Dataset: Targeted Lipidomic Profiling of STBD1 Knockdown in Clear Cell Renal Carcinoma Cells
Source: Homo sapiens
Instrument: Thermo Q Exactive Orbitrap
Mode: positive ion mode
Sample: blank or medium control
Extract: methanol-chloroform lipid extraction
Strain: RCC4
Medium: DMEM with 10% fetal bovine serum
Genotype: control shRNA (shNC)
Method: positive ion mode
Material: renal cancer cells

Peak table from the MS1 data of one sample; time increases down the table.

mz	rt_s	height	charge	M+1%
352.898	463	4.3e4	-	-
313.237	463	3.9e4	-	-
243.123	463	3.8e4	-	-
277.216	463	3.5e4	-	-
571.462	463	3.5e4	-	-
232.115	463	3.3e4	-	-
385.294	463	3.2e4	-	-
355.248	463	3.0e4	-	-
685.204	463	2.8e4	-	-
263.164	463	2.8e4	-	-
279.093	463	2.8e4	-	-
218.154	463	2.5e4	-	-
356.279	463	2.5e4	-	-
861.487	463	2.4e4	-	-
513.420	463	2.3e4	-	-
208.170	463	2.2e4	-	-
808.575	465	2.4e5	1	23
777.538	465	1.7e5	-	-
396.420	465	1.6e5	1	26
896.539	465	6.4e4	-	-
674.557	465	6.1e4	-	-
698.561	465	6.0e4	-	-
1087.686	465	5.2e4	-	-
1065.706	465	4.6e4	-	-
887.502	465	3.7e4	-	-
369.263	465	2.9e4	-	-
239.200	465	2.6e4	-	-
267.232	465	2.4e4	-	-
1231.763	466	2.0e5	1	93
797.531	466	1.9e5	1	36
1226.809	466	1.8e5	1	97
1247.739	466	1.6e5	1	75
819.513	466	1.2e5	1	56
606.544	466	8.3e4	-	-
665.531	466	7.5e4	-	-
688.524	466	2.7e4	-	-
483.409	466	2.5e4	-	-
857.608	468	4.7e4	-	-
846.525	468	4.4e4	-	-
1006.668	470	1.3e5	-	-
520.509	470	1.3e5	1	39
554.588	470	6.6e4	-	-
794.506	470	5.4e4	1	61
686.509	470	5.1e4	-	-
459.249	470	4.8e4	-	-
778.536	471	4.3e5	1	46
693.601	471	2.5e5	1	52
740.521	471	2.1e5	-	-
664.528	471	1.9e5	-	-
675.590	471	1.6e5	-	-
714.577	471	1.1e5	-	-
452.395	471	5.6e4	1	34
768.550	471	5.0e4	1	53
863.462	471	3.9e4	-	-
241.216	471	3.5e4	-	-
328.256	471	3.2e4	-	-
215.128	471	3.1e4	-	-
330.336	471	3.1e4	-	-
984.469	471	3.0e4	-	-
871.502	471	2.9e4	-	-
711.543	471	2.9e4	-	-
628.500	471	2.5e4	-	-
292.227	471	2.4e4	-	-
208.133	471	2.3e4	-	-
804.552	473	5.1e5	1	38
738.507	473	3.4e5	1	42
843.681	473	2.5e5	1	44
854.513	473	2.4e5	1	50
346.333	473	1.9e5	-	-
686.556	473	1.8e5	-	-
1506.098	473	1.8e5	1	86
763.537	473	1.8e5	-	-
1550.062	473	1.7e5	1	84
1528.080	473	1.6e5	1	94
829.666	473	1.4e5	-	-
299.258	473	1.4e5	1	23
848.496	473	1.2e5	1	49
1484.118	473	1.0e5	-	-
844.484	473	1.0e5	1	44
833.589	473	9.2e4	-	-
801.636	473	8.3e4	-	-
722.554	473	7.4e4	-	-
785.520	473	6.7e4	-	-
990.486	473	6.5e4	-	-
228.196	473	6.4e4	-	-
428.385	473	6.1e4	-	-
916.482	473	5.9e4	1	64
610.540	473	5.6e4	-	-
474.285	473	5.1e4	-	-
906.481	473	5.0e4	-	-
760.490	473	4.7e4	-	-
836.097	473	4.7e4	2	72
773.603	473	4.5e4	-	-
460.270	473	4.2e4	-	-
502.316	473	4.0e4	-	-
808.509	473	3.5e4	-	-
516.333	473	3.3e4	-	-
802.500	473	3.3e4	-	-
872.540	473	3.1e4	-	-
610.185	473	3.1e4	-	-
395.907	473	2.9e4	-	-
371.243	473	2.7e4	-	-
832.517	473	2.7e4	-	-
298.274	473	2.3e4	-	-
341.269	473	2.2e4	-	-
740.565	475	3.1e5	-	-
780.511	475	1.1e5	1	53
922.500	475	1.1e5	1	42
777.612	475	4.6e4	-	-
816.552	475	4.2e4	-	-
556.530	475	4.1e4	-	-
227.128	475	3.4e4	-	-
272.970	475	3.4e4	-	-
527.435	475	3.1e4	-	-
439.382	475	2.9e4	-	-
234.222	475	2.8e4	-	-
885.443	475	2.8e4	-	-
372.347	475	2.6e4	-	-
446.253	475	2.6e4	-	-
651.535	476	4.7e5	1	54
526.520	476	2.3e5	1	33
1210.815	476	2.2e5	1	78
933.547	476	2.0e5	1	46
928.592	476	1.9e5	1	52
911.565	476	1.7e5	1	45
1238.829	476	1.0e5	-	-
955.529	476	9.7e4	-	-
412.415	476	8.0e4	-	-
1252.849	476	6.8e4	-	-
912.472	476	4.0e4	-	-
840.613	476	3.6e4	-	-
957.539	476	2.7e4	-	-
392.288	476	2.2e4	-	-
1215.770	478	2.8e5	1	79
1231.744	478	1.6e5	1	63
833.516	478	4.4e4	-	-
574.481	478	3.3e4	-	-
1218.781	478	3.3e4	-	-
812.541	478	3.0e4	-	-
551.504	479	1.6e5	1	34
663.454	481	6.3e4	-	-
313.273	484	3.5e5	-	-
297.242	484	2.5e5	-	-
739.528	484	2.2e5	-	-
792.576	484	1.7e5	-	-
752.521	484	1.6e5	-	-
295.227	484	1.4e5	-	-
810.532	484	1.4e5	-	-
636.497	486	4.3e5	1	34
775.548	486	3.2e5	1	55
690.543	486	2.9e5	-	-
783.517	486	2.3e5	1	66
714.507	486	1.3e5	-	-
619.119	486	1.3e5	-	-
424.363	486	1.0e5	-	-
718.538	487	6.0e5	1	45
453.229	487	4.4e5	-	-
780.554	487	3.8e5	-	-
703.493	487	3.8e5	-	-
790.538	487	2.2e5	-	-
908.616	487	1.9e5	-	-
279.232	487	1.7e5	-	-
664.528	487	1.6e5	-	-
761.592	487	1.5e5	-	-
290.269	487	1.4e5	-	-
740.524	489	5.6e5	-	-
820.585	489	2.8e5	1	46
858.525	489	2.7e5	-	-
858.601	489	2.4e5	-	-
352.108	489	2.2e5	-	-
327.253	489	1.8e5	-	-
753.613	489	1.6e5	-	-
395.405	489	1.0e5	-	-
810.592	490	4.2e5	-	-
651.535	490	3.8e5	-	-
439.213	490	3.1e5	-	-
384.347	490	1.9e5	-	-
391.284	490	1.3e5	-	-
739.720	492	4.9e5	-	-
772.995	492	3.7e5	-	-
794.571	492	3.0e5	1	79
716.562	492	2.5e5	-	-
482.405	492	1.1e5	-	-
1026.693	493	5.9e5	-	-
341.305	493	4.7e5	-	-
383.331	493	4.2e5	1	31
790.574	493	3.5e5	1	68
931.528	493	3.1e5	-	-
385.346	493	2.0e5	-	-
609.325	493	1.7e5	-	-
818.589	493	1.4e5	-	-
930.606	495	5.8e5	-	-
913.581	495	5.6e5	-	-
517.532	495	4.0e5	-	-
1498.271	495	3.4e5	-	-
539.514	496	6.1e5	-	-
828.616	496	5.4e5	1	46
796.507	496	3.2e5	-	-
751.572	496	2.5e5	-	-
1492.178	496	1.6e5	-	-
